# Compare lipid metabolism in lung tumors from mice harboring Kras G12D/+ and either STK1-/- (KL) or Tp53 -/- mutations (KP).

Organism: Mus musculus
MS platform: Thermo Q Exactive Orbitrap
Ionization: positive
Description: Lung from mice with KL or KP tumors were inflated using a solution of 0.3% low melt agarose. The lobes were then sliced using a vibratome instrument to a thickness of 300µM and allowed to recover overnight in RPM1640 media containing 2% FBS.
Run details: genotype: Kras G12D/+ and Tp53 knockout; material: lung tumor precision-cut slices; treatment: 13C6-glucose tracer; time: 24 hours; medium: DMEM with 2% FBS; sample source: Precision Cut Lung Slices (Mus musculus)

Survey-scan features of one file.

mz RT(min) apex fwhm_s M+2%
1261.814 11.34 1.0e6 9 -
1617.099 11.34 9.7e5 6 -
838.578 11.34 9.3e5 3 -
844.818 11.34 7.2e5 16 -
1678.109 11.34 6.8e5 2 -
822.594 11.35 6.4e6 5 11
799.547 11.35 5.4e6 5 21
803.588 11.35 4.5e6 6 -
761.560 11.35 4.3e6 5 -
802.558 11.35 3.9e6 5 -
745.587 11.35 3.4e6 8 -
778.557 11.35 2.7e6 5 -
764.570 11.35 2.4e6 6 -
805.573 11.35 2.3e6 5 -
814.478 11.35 1.5e6 6 -
1675.098 11.35 1.4e6 7 -
739.499 11.35 1.3e6 5 -
745.547 11.35 1.1e6 13 -
776.520 11.35 1.0e6 5 -
841.559 11.35 8.7e5 8 -
858.524 11.35 8.4e5 12 -
1512.098 11.35 8.2e5 5 -
844.586 11.35 7.4e5 5 -
1529.080 11.35 7.3e5 5 -
1725.109 11.35 7.0e5 10 -
781.568 11.35 6.5e6 5 -
662.511 11.35 6.0e6 6 -
795.584 11.35 4.8e6 5 27
913.579 11.35 4.8e6 6 -
767.580 11.35 2.6e6 4 -
719.532 11.35 2.3e6 4 -
1699.100 11.35 1.5e6 7 -
1532.088 11.35 1.1e6 4 -
797.530 11.35 1.0e6 8 -
1508.086 11.35 1.0e6 5 64
1535.095 11.35 9.2e5 6 -
1587.083 11.35 8.9e5 5 57
1505.079 11.35 8.2e5 6 -
1611.085 11.35 7.4e5 4 -
819.584 11.36 6.6e6 5 22
656.560 11.36 3.2e6 6 -
765.574 11.36 3.1e6 5 -
933.615 11.36 2.4e6 6 22
736.490 11.36 1.7e6 5 -
1487.078 11.36 1.6e6 4 -
1484.067 11.36 1.1e6 5 -
1618.102 11.36 7.3e5 6 -
716.522 11.37 7.6e6 6 -
930.605 11.37 7.2e6 6 -
813.573 11.37 4.8e6 5 -
796.548 11.37 2.9e6 5 -
762.563 11.37 2.8e6 5 -
840.555 11.37 2.7e6 9 -
1460.068 11.37 2.6e6 6 48
916.589 11.37 1.7e6 5 -
1601.082 11.37 8.0e5 9 -
1491.093 11.37 6.7e5 3 -
578.512 11.37 6.4e5 10 -
1463.078 11.38 2.8e6 5 51
834.525 11.38 1.9e6 11 -
1624.078 11.38 1.1e6 8 -
843.815 11.38 1.1e6 17 -
747.594 11.38 9.5e5 6 -
666.534 11.38 9.2e5 5 -
712.490 11.39 5.1e6 5 -
789.573 11.39 2.4e6 8 -
923.637 11.39 1.1e6 5 -
920.632 11.39 8.4e5 6 -
1648.078 11.39 7.3e5 8 -
863.788 11.39 7.1e5 28 -
756.582 11.39 7.0e5 4 -
563.539 11.39 6.6e5 15 -
839.801 11.40 1.5e6 19 -
692.504 11.40 1.1e6 5 -
736.584 11.40 8.4e5 4 -
1602.086 11.40 6.4e5 4 -
715.574 11.41 2.9e6 5 -
752.519 11.41 2.4e6 9 -
715.500 11.41 1.9e6 5 -
772.547 11.41 1.6e6 6 -
1625.082 11.41 1.3e6 8 -
859.757 11.41 1.1e6 18 -
531.462 11.41 9.5e5 39 -
1600.078 11.41 9.0e5 9 -
826.594 11.41 6.6e5 10 -
847.828 11.41 6.5e5 13 -
972.786 11.41 6.5e5 3 -
900.800 11.42 7.0e6 27 -
829.768 11.42 5.7e6 19 107
827.761 11.42 4.9e6 18 -
591.534 11.42 2.8e6 6 -
768.579 11.42 2.2e6 4 -
814.594 11.42 1.6e6 5 -
816.555 11.42 1.5e6 10 -
946.784 11.42 8.5e5 12 -
738.542 11.42 7.6e5 6 -
897.018 11.42 7.5e5 5 -
766.594 11.42 6.9e5 7 -
1281.841 11.42 6.3e5 5 -
785.605 11.42 4.1e6 5 11
534.487 11.42 3.4e6 5 -
784.584 11.42 2.7e6 4 21
691.500 11.42 2.6e6 6 -
1701.110 11.42 1.3e6 12 -
842.812 11.42 9.1e5 9 -
944.769 11.42 8.2e5 7 -
1703.119 11.42 7.4e5 12 -
824.490 11.42 6.5e5 4 -
892.589 11.43 3.1e6 6 -
552.497 11.43 1.1e6 5 -
594.544 11.43 1.0e6 5 -
848.610 11.43 8.5e5 3 -
1677.108 11.43 7.1e5 10 -
948.783 11.43 6.9e5 14 -
632.560 11.44 6.9e6 5 19
833.781 11.44 5.4e6 19 65
907.637 11.44 4.2e6 5 15
812.582 11.44 3.7e6 6 -
837.794 11.44 2.0e6 18 -
740.521 11.44 1.3e6 8 -
1255.788 11.44 1.0e6 5 -
927.811 11.44 6.9e5 5 -
912.625 11.44 6.3e5 4 -
826.758 11.45 4.9e6 17 -
564.428 11.45 1.3e6 4 -
1702.116 11.45 1.1e6 7 -
516.425 11.45 1.0e6 5 -
672.540 11.45 1.0e6 5 -
646.581 11.46 2.2e6 8 -
835.620 11.47 1.9e6 4 -
691.574 11.47 1.4e6 4 -
947.780 11.47 1.1e6 19 -
765.516 11.48 4.2e6 5 22
746.533 11.48 3.1e6 7 -
894.599 11.48 1.5e6 4 -
1510.083 11.48 1.4e6 4 -
637.555 11.48 1.4e6 3 -
540.498 11.48 1.1e6 6 -
802.534 11.48 1.1e6 6 -
824.579 11.48 9.4e5 10 -
850.558 11.48 7.5e5 13 -
881.577 11.49 7.4e6 4 15
779.588 11.49 4.5e6 6 -
742.536 11.49 2.3e6 5 -
897.583 11.49 1.4e6 4 -
777.546 11.49 1.4e6 9 -
918.605 11.49 1.1e6 5 -
669.517 11.49 9.2e5 7 -
911.622 11.49 9.0e5 5 -
722.564 11.49 8.2e5 8 -
914.640 11.49 7.1e5 4 -
842.572 11.49 6.7e5 3 -
617.550 11.49 6.3e5 6 -
688.527 11.49 3.5e6 8 -
641.550 11.49 1.7e6 3 -
864.638 11.49 1.7e6 5 -
666.506 11.49 1.1e6 7 -
1477.093 11.49 1.0e6 5 -
1520.127 11.49 9.7e5 3 -
901.579 11.49 7.6e5 4 -
676.490 11.49 7.6e5 6 -
1482.122 11.49 7.5e5 3 -
813.629 11.49 7.0e5 3 -
1433.104 11.50 4.5e6 4 37
1512.096 11.50 2.1e6 3 -
636.496 11.50 1.8e6 7 -
1507.120 11.50 1.5e6 4 52
1568.129 11.50 1.3e6 6 -
849.584 11.50 1.1e6 5 -
1593.141 11.50 7.4e5 7 -
1486.130 11.51 5.9e6 4 37
1483.119 11.51 5.7e6 5 56
681.522 11.51 4.1e6 5 15
1427.138 11.51 1.6e6 3 -
1637.123 11.51 8.0e5 4 -
782.576 11.51 6.3e5 5 -
838.558 11.52 6.5e6 14 -
741.515 11.52 3.6e6 6 -
873.583 11.52 3.4e6 5 15
613.555 11.52 3.1e6 5 -
712.525 11.52 3.0e6 5 -
1616.134 11.52 1.1e6 4 -
1442.077 11.52 1.0e6 6 -
865.641 11.52 9.2e5 4 -
685.565 11.52 7.6e5 4 -
1511.135 11.53 5.7e6 4 50
961.539 11.53 1.4e6 5 -
1265.844 11.53 9.9e5 3 -
1582.138 11.53 6.3e5 3 -
717.514 11.54 4.1e6 6 -
1536.146 11.54 2.8e6 3 41
1557.135 11.54 2.3e6 3 48
1560.145 11.54 2.1e6 3 58
1613.125 11.54 1.4e6 4 52
870.598 11.54 9.5e5 4 -
772.511 11.54 8.7e5 10 -
836.521 11.54 7.8e5 4 -
1587.108 11.54 7.4e5 4 -
690.543 11.55 4.5e6 7 -
792.553 11.55 4.4e6 5 16
579.534 11.55 4.0e6 5 18
774.594 11.55 2.6e6 5 -
688.581 11.55 1.8e6 6 -
1533.135 11.55 1.2e6 3 69
1364.093 11.55 1.2e6 3 -
1420.141 11.55 1.0e6 3 -
682.561 11.56 3.3e6 5 -
885.615 11.56 1.8e6 6 -
1469.107 11.56 1.8e6 3 -
776.580 11.56 1.6e6 6 -
768.574 11.56 1.4e6 3 -
1569.137 11.56 7.9e5 6 -
1514.101 11.56 7.6e6 7 -
700.573 11.56 7.0e6 5 17
882.605 11.56 4.6e6 6 -
1563.109 11.56 3.3e6 4 -
1436.068 11.56 2.7e6 6 -
868.589 11.56 2.0e6 6 -
1560.098 11.56 2.0e6 4 63
795.562 11.56 1.6e6 6 -
772.547 11.56 9.9e5 7 -
1574.116 11.56 7.7e5 3 -
510.487 11.56 6.3e5 5 -
1489.097 11.57 7.4e6 9 -
1462.084 11.57 6.3e6 8 -
865.578 11.57 4.8e6 6 22
520.508 11.57 2.5e6 9 -
762.542 11.57 1.7e6 4 -
1429.127 11.57 1.6e6 5 -
1511.088 11.57 1.4e6 3 -
1424.066 11.57 1.2e6 6 -
733.627 11.57 8.9e5 5 -
801.976 11.57 7.3e5 6 -
1427.077 11.57 7.1e5 6 -
1367.056 11.58 1.3e6 4 -
1444.036 11.58 1.0e6 5 -
1518.071 11.58 9.8e5 4 -
1447.048 11.58 6.9e5 7 -
1536.098 11.59 5.2e6 5 -
748.548 11.59 1.7e6 11 -
1431.131 11.59 1.6e6 3 -
1520.083 11.59 1.4e6 7 -
670.480 11.59 1.1e6 5 -
1495.066 11.59 7.8e5 6 -
812.521 11.60 3.2e6 6 -
815.532 11.60 2.3e6 6 -
1430.128 11.60 1.1e6 5 -
1575.128 11.60 7.4e5 9 -
863.563 11.60 7.4e5 6 -
915.595 11.61 4.6e6 6 21
1428.122 11.61 2.5e6 5 -
725.600 11.61 2.2e6 6 104
658.575 11.61 2.1e6 4 -
729.614 11.61 1.4e6 6 76
744.493 11.61 1.0e6 6 -
1478.098 11.61 1.0e6 6 -
1571.108 11.61 7.6e5 5 -
1425.111 11.62 3.2e6 5 -
731.528 11.62 1.5e6 4 -
765.584 11.62 8.0e5 5 -
715.619 11.62 6.8e5 6 -
771.563 11.63 6.1e6 5 14
932.621 11.63 5.5e6 6 33
1512.099 11.63 5.3e6 5 -
720.494 11.63 4.9e6 5 -
667.500 11.63 2.2e6 6 -
1453.094 11.63 1.9e6 4 41
888.012 11.63 1.9e6 7 -
1474.083 11.63 1.2e6 5 61
610.566 11.63 1.2e6 7 -
764.541 11.63 1.0e6 6 -
802.558 11.63 8.8e5 6 -
816.488 11.63 7.0e5 3 -
664.490 11.63 6.1e6 5 18
791.533 11.63 6.0e6 5 17
512.197 11.63 2.8e6 6 -
1450.084 11.63 2.5e6 5 -
734.568 11.63 1.8e6 3 -
536.165 11.63 1.2e6 4 -
1484.097 11.63 1.2e6 4 -
766.594 11.63 1.1e6 7 -
1775.019 11.63 1.0e6 7 -
1589.124 11.63 9.5e5 17 -
805.978 11.63 7.3e5 5 -
1617.147 11.63 7.3e5 3 -
1630.967 11.63 7.0e5 4 -
659.579 11.63 6.9e5 4 -
738.541 11.64 7.0e6 5 -
800.610 11.64 3.1e6 5 -
814.983 11.64 2.6e6 5 -
1496.088 11.64 2.5e6 5 49
860.313 11.64 1.6e6 6 -
1263.829 11.64 1.6e6 6 -
918.604 11.64 1.3e6 6 -
797.599 11.64 1.2e6 5 -
676.527 11.64 1.1e6 4 -
1615.139 11.64 9.3e5 4 -
1488.095 11.65 6.8e6 8 -
657.234 11.65 4.4e6 6 -
777.563 11.65 3.6e6 5 -
936.634 11.65 8.3e5 5 -
580.528 11.65 7.5e5 9 -
836.791 11.65 7.2e5 6 -
575.503 11.65 6.5e5 9 -
736.583 11.66 5.6e6 3 12
714.542 11.66 4.4e6 7 -
641.302 11.66 3.9e6 4 -
880.585 11.66 2.5e6 5 -
1628.961 11.66 1.9e6 6 -
1591.138 11.66 1.6e6 6 -
883.592 11.66 1.5e6 3 -
704.522 11.66 1.3e6 5 -
1569.143 11.66 1.3e6 5 -
826.558 11.66 1.2e6 16 -
1594.150 11.66 1.2e6 4 -
702.506 11.66 1.2e6 4 -
857.637 11.66 1.2e6 3 -
781.574 11.66 1.1e6 5 -
726.507 11.66 1.0e6 6 -
668.503 11.66 9.6e5 5 -
651.534 11.66 8.9e5 6 -
578.522 11.66 8.7e5 5 -
1175.813 11.66 8.3e5 5 -
1052.708 11.66 6.4e5 4 -
972.733 11.67 2.3e6 5 -
818.569 11.67 1.6e6 8 -
524.530 11.67 1.5e6 5 -
678.543 11.67 1.4e6 4 -
864.574 11.67 1.3e6 5 -
774.563 11.67 9.1e5 6 -
767.531 11.68 7.5e6 5 10
1580.110 11.68 2.1e6 5 -
723.515 11.68 7.6e5 3 -
784.511 11.68 6.9e5 4 -
1470.051 11.68 6.6e5 4 -
631.565 11.69 3.1e6 5 -
891.595 11.69 1.7e6 3 -
788.558 11.69 1.6e6 6 -
798.600 11.69 1.2e6 4 -
634.575 11.69 8.2e5 3 -
772.511 11.69 7.6e5 7 -
542.541 11.69 7.2e5 4 -
716.558 11.69 5.2e6 9 -
1435.120 11.69 2.1e6 5 -
908.620 11.69 1.6e6 4 -
1448.108 11.69 1.2e6 6 -
1545.089 11.69 1.1e6 6 -
821.578 11.69 8.0e5 5 -
1525.115 11.70 4.6e6 5 -
860.598 11.70 2.2e6 9 -
1472.067 11.70 1.5e6 5 -
1497.071 11.70 1.2e6 3 -
1428.041 11.70 1.1e6 4 -
1476.089 11.70 1.1e6 6 -
741.582 11.71 4.0e6 8 -
672.495 11.71 1.6e6 9 -
1474.131 11.71 1.2e6 6 -
1474.072 11.71 8.9e5 2 -
1450.120 11.71 8.5e5 5 -
1573.122 11.71 7.8e5 6 -
739.593 11.72 9.3e5 6 -
1529.124 11.72 8.4e5 2 -
1505.126 11.72 7.8e5 4 -
1475.134 11.73 2.0e6 3 72
1431.054 11.73 6.6e5 4 -
1437.136 11.74 7.3e6 5 44
698.512 11.74 3.2e6 7 -
757.542 11.74 2.9e6 5 -
1424.058 11.74 2.4e6 6 -
748.605 11.74 2.0e6 7 -
749.608 11.74 1.8e6 8 -
747.512 11.74 1.2e6 6 -
1547.102 11.74 1.1e6 4 -
1473.066 11.74 1.1e6 5 -
743.589 11.75 5.1e6 8 97
856.583 11.75 4.5e6 7 -
742.585 11.75 4.3e6 7 -
717.561 11.75 2.0e6 9 -
805.604 11.75 1.8e6 11 -
861.599 11.75 1.5e6 4 -
770.509 11.75 1.2e6 7 -
773.578 11.76 5.6e6 6 -
794.569 11.76 4.4e6 10 -
859.594 11.76 4.1e6 9 -
899.779 11.76 2.5e6 7 -
797.579 11.76 2.1e6 8 -
834.785 11.76 1.4e6 4 -
727.574 11.76 1.2e6 9 -
1422.052 11.76 5.4e6 5 -
923.779 11.76 1.6e6 6 -
931.842 11.76 1.3e6 8 -
874.785 11.76 1.0e6 10 -
714.565 11.76 1.0e6 5 -
906.790 11.76 7.4e5 6 -
693.516 11.77 5.8e6 6 -
747.601 11.77 3.8e6 9 -
928.832 11.77 2.2e6 4 -
946.782 11.77 2.0e6 6 -
886.785 11.77 1.8e6 4 -
1441.146 11.77 1.4e6 5 -
